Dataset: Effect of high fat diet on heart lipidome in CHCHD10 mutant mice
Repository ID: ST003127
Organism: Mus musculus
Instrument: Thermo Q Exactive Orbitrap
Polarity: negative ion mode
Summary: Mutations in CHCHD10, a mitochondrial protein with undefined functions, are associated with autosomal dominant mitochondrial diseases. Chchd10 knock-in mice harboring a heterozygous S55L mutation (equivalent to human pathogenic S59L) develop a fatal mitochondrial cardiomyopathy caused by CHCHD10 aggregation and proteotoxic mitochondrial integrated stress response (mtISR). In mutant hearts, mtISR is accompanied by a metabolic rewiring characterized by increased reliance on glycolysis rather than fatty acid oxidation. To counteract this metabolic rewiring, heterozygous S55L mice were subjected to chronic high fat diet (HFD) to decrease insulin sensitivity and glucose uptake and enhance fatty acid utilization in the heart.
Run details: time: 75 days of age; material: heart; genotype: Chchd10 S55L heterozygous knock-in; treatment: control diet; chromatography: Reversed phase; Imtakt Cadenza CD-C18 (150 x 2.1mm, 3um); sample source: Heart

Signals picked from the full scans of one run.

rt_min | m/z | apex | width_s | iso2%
23.34 | 635.8826 | 8.6e4 | 49 | -
23.36 | 633.8860 | 9.4e4 | 48 | -
23.36 | 881.4778 | 7.4e4 | 7 | -
23.38 | 1414.0172 | 8.2e4 | 12 | -
23.40 | 1508.0540 | 1.7e5 | 26 | -
23.40 | 1438.0153 | 1.7e5 | 17 | -
23.40 | 1377.9754 | 1.5e5 | 20 | 34
23.40 | 885.9019 | 1.2e5 | 8 | -
23.40 | 236.1056 | 1.2e5 | 232 | -
23.40 | 632.8867 | 9.6e4 | 43 | -
23.40 | 601.8962 | 6.5e4 | 36 | -
23.40 | 600.8969 | 5.9e4 | 45 | -
23.46 | 602.8921 | 1.0e5 | 63 | -
23.46 | 1419.0171 | 8.7e4 | 13 | -
23.46 | 774.5452 | 6.0e4 | 6 | -
23.46 | 298.1566 | 5.3e4 | 71 | -
23.50 | 1445.0307 | 6.6e4 | 16 | -
23.52 | 1509.0609 | 1.3e5 | 17 | -
23.52 | 1418.0130 | 1.1e5 | 14 | -
23.52 | 1054.8434 | 9.8e4 | 11 | 24
23.54 | 265.1481 | 1.3e5 | 76 | -
23.54 | 1470.0386 | 7.4e4 | 24 | -
23.54 | 796.7414 | 6.1e4 | 10 | -
23.56 | 339.2000 | 6.8e5 | 108 | -
23.56 | 752.7148 | 5.4e4 | 8 | -
23.58 | 830.5935 | 5.0e5 | 6 | -
23.58 | 766.5406 | 4.5e5 | 6 | 19
23.58 | 1433.0311 | 4.2e5 | 13 | 12
23.58 | 742.5407 | 3.5e5 | 6 | -
23.58 | 790.5406 | 3.2e5 | 8 | -
23.58 | 832.6077 | 2.7e5 | 6 | -
23.58 | 792.5555 | 1.9e5 | 6 | -
23.58 | 854.5930 | 1.2e5 | 10 | -
23.58 | 856.6083 | 1.1e5 | 5 | -
23.58 | 750.5458 | 6.7e4 | 7 | -
23.58 | 847.5837 | 6.1e4 | 8 | -
23.60 | 862.6859 | 1.4e5 | 12 | -
23.60 | 848.7730 | 5.4e4 | 12 | -
23.62 | 1459.0467 | 6.6e5 | 13 | -
23.62 | 340.2034 | 1.4e5 | 105 | -
23.62 | 927.9498 | 7.3e4 | 10 | 24
23.64 | 297.1532 | 3.0e5 | 96 | -
23.64 | 1510.0697 | 7.5e4 | 24 | 38
23.66 | 1485.0622 | 1.8e5 | 17 | -
23.66 | 887.5662 | 8.3e4 | 8 | -
23.66 | 874.7890 | 5.8e4 | 10 | -
23.66 | 764.5247 | 5.5e4 | 8 | -
23.66 | 886.5553 | 5.2e4 | 11 | -
23.76 | 424.1783 | 5.3e4 | 18 | -
23.80 | 1461.0638 | 2.1e5 | 11 | -
23.82 | 312.1724 | 1.8e5 | 97 | -
23.88 | 724.4873 | 9.6e4 | 10 | -
23.90 | 928.8363 | 6.2e4 | 12 | -
23.90 | 723.4799 | 5.9e4 | 10 | -
23.90 | 876.8048 | 5.7e4 | 10 | -
23.92 | 735.0450 | 1.5e5 | 120 | -
23.92 | 902.8205 | 8.3e4 | 11 | -
23.92 | 873.7572 | 6.4e4 | 7 | -
24.06 | 396.1467 | 8.6e4 | 13 | -
24.08 | 410.1625 | 7.1e4 | 13 | -
24.08 | 492.1098 | 6.7e4 | 12 | 107
24.12 | 1486.1665 | 1.2e5 | 12 | 56
24.14 | 930.8517 | 9.5e4 | 10 | -
24.14 | 734.0489 | 8.0e4 | 126 | -
24.14 | 956.8675 | 5.3e4 | 14 | 24
24.16 | 904.8358 | 6.3e4 | 11 | 24
24.20 | 706.9404 | 7.1e4 | 11 | 29
24.20 | 723.4801 | 6.9e4 | 11 | -
24.24 | 725.4940 | 8.2e4 | 11 | -
24.30 | 733.0502 | 7.7e4 | 76 | -
24.30 | 737.0432 | 5.8e4 | 95 | -
24.36 | 492.1099 | 7.2e4 | 13 | -
24.40 | 830.5938 | 5.5e5 | 5 | -
24.40 | 832.6088 | 4.2e5 | 5 | 14
24.40 | 766.5407 | 3.8e5 | 6 | 25
24.40 | 742.5410 | 3.3e5 | 6 | -
24.40 | 792.5565 | 1.5e5 | 6 | -
24.40 | 744.5557 | 1.3e5 | 5 | -
24.40 | 804.5779 | 1.3e5 | 6 | 23
24.40 | 854.5936 | 1.1e5 | 7 | -
24.40 | 856.6084 | 1.1e5 | 5 | -
24.40 | 746.5152 | 1.1e5 | 5 | -
24.40 | 887.5667 | 8.4e4 | 6 | -
24.40 | 828.5785 | 8.3e4 | 5 | -
24.40 | 774.5459 | 7.8e4 | 7 | -
24.40 | 494.1065 | 7.8e4 | 12 | 54
24.40 | 396.1467 | 7.7e4 | 10 | -
24.40 | 410.1624 | 7.3e4 | 10 | -
24.40 | 831.6591 | 6.4e4 | 5 | -
24.40 | 714.5095 | 6.3e4 | 5 | -
24.40 | 740.5240 | 6.2e4 | 31 | -
24.40 | 847.5843 | 6.2e4 | 8 | -
24.40 | 857.6765 | 6.1e4 | 5 | -
24.40 | 858.6243 | 6.0e4 | 5 | -
24.40 | 878.5945 | 5.3e4 | 5 | -
24.44 | 932.8677 | 6.0e4 | 10 | 27
24.52 | 254.0651 | 1.2e5 | 201 | -
24.52 | 451.2927 | 5.6e4 | 147 | -
24.54 | 271.0551 | 2.0e5 | 16 | -
24.54 | 378.1539 | 7.5e4 | 14 | -
24.54 | 361.1638 | 6.1e4 | 49 | -
24.58 | 764.5252 | 6.3e4 | 23 | -
24.58 | 748.5277 | 5.9e4 | 23 | -
24.60 | 885.5516 | 1.0e5 | 14 | -
24.60 | 747.5191 | 5.6e4 | 16 | -
24.62 | 1465.9712 | 3.9e5 | 287 | 7
24.80 | 257.8197 | 7.0e4 | 127 | -
25.02 | 255.8226 | 6.8e4 | 128 | -
25.10 | 885.5520 | 2.5e5 | 5 | -
25.10 | 802.5624 | 1.8e5 | 5 | -
25.10 | 804.5782 | 1.4e5 | 5 | -
25.10 | 854.5938 | 1.3e5 | 5 | -
25.10 | 826.5630 | 1.1e5 | 5 | -
25.10 | 746.5154 | 9.7e4 | 5 | -
25.10 | 828.5782 | 8.9e4 | 5 | -
25.10 | 762.5099 | 8.8e4 | 5 | -
25.10 | 764.5256 | 7.9e4 | 5 | -
25.10 | 788.5244 | 7.4e4 | 7 | -
25.10 | 834.5311 | 6.4e4 | 5 | -
25.10 | 740.5245 | 6.2e4 | 5 | -
25.10 | 878.5939 | 6.0e4 | 5 | -
25.26 | 424.1786 | 9.8e4 | 144 | -
25.44 | 494.1067 | 2.3e5 | 124 | -
25.46 | 492.1101 | 2.0e5 | 120 | -
25.46 | 396.1469 | 1.3e5 | 146 | -
25.54 | 1190.0647 | 1.1e5 | 8 | 37
25.56 | 496.1032 | 1.0e5 | 125 | -
25.76 | 410.1627 | 1.2e5 | 144 | -
25.87 | 1258.1276 | 3.2e5 | 9 | 46
26.28 | 1326.1900 | 1.1e5 | 10 | 54
26.34 | 393.1727 | 8.5e4 | 148 | -
26.61 | 633.8868 | 6.3e4 | 151 | -
26.75 | 635.8836 | 6.1e4 | 151 | -
26.78 | 407.1882 | 6.7e4 | 145 | -
26.88 | 379.1570 | 8.6e4 | 148 | -
27.07 | 632.8878 | 6.0e4 | 150 | -
27.17 | 634.8830 | 1.4e5 | 152 | -
27.32 | 299.9198 | 5.7e4 | 20 | -
27.32 | 316.9100 | 5.2e4 | 13 | -
27.34 | 269.0440 | 5.5e4 | 156 | -
27.38 | 435.8949 | 8.4e4 | 11 | -
27.38 | 458.0282 | 7.7e4 | 9 | -
27.38 | 526.0156 | 7.6e4 | 7 | -
27.38 | 595.8610 | 7.0e4 | 5 | -
27.38 | 554.8923 | 6.3e4 | 5 | -
27.38 | 527.8729 | 6.0e4 | 5 | -
27.38 | 663.8494 | 5.8e4 | 6 | -
27.38 | 622.8797 | 5.6e4 | 5 | -
27.38 | 387.1156 | 5.5e4 | 16 | -
27.38 | 390.0406 | 5.4e4 | 9 | -
27.40 | 605.8908 | 2.6e5 | 7 | -
27.40 | 537.9025 | 2.5e5 | 10 | -
27.40 | 673.8782 | 2.2e5 | 6 | -
27.40 | 469.9142 | 1.9e5 | 10 | -
27.40 | 741.8656 | 1.7e5 | 7 | -
27.40 | 809.8525 | 1.6e5 | 7 | -
27.40 | 578.8705 | 1.5e5 | 7 | -
27.40 | 401.9263 | 1.4e5 | 9 | -
27.40 | 333.9390 | 1.4e5 | 11 | -
27.40 | 510.8825 | 1.4e5 | 9 | -
27.40 | 646.8586 | 1.4e5 | 9 | -
27.40 | 877.8392 | 1.1e5 | 6 | -
27.40 | 442.8951 | 8.9e4 | 9 | -
27.40 | 850.8215 | 8.8e4 | 10 | -
27.40 | 503.8825 | 8.7e4 | 9 | -
27.40 | 367.9073 | 7.9e4 | 15 | -
27.40 | 265.9512 | 7.5e4 | 11 | -
27.40 | 706.9410 | 7.5e4 | 107 | 33
27.40 | 374.9073 | 6.7e4 | 7 | -
27.40 | 594.0034 | 6.6e4 | 7 | -
27.40 | 661.9912 | 6.5e4 | 7 | -
27.40 | 729.9790 | 6.4e4 | 6 | -
27.40 | 238.9324 | 6.1e4 | 9 | -
27.40 | 306.9198 | 6.0e4 | 12 | -
27.40 | 571.8698 | 5.8e4 | 10 | -
27.40 | 799.8242 | 5.7e4 | 5 | -
27.40 | 731.8368 | 5.4e4 | 6 | -
27.42 | 724.8747 | 6.3e5 | 6 | 6
27.42 | 792.8624 | 4.3e5 | 6 | 5
27.42 | 860.8503 | 2.7e5 | 6 | -
27.42 | 249.9787 | 2.1e5 | 9 | -
27.42 | 235.9265 | 2.0e5 | 7 | -
27.42 | 928.8376 | 2.0e5 | 6 | -
27.42 | 996.8261 | 1.2e5 | 5 | -
27.42 | 714.8457 | 1.2e5 | 7 | -
27.42 | 507.8769 | 1.1e5 | 6 | -
27.42 | 782.8341 | 1.0e5 | 10 | -
27.42 | 439.8894 | 1.0e5 | 7 | -
27.42 | 643.8521 | 9.9e4 | 5 | -
27.42 | 621.8641 | 9.9e4 | 10 | -
27.42 | 371.9016 | 8.5e4 | 6 | -
27.42 | 575.8646 | 8.1e4 | 5 | -
27.42 | 1064.8125 | 7.9e4 | 5 | -
27.42 | 945.8270 | 7.6e4 | 6 | -
27.42 | 711.8397 | 7.3e4 | 5 | -
27.42 | 825.8269 | 7.1e4 | 7 | -
27.42 | 650.8694 | 6.7e4 | 6 | -
27.42 | 757.8388 | 6.6e4 | 9 | -
27.42 | 893.8136 | 6.4e4 | 7 | -
27.42 | 918.8103 | 6.0e4 | 7 | -
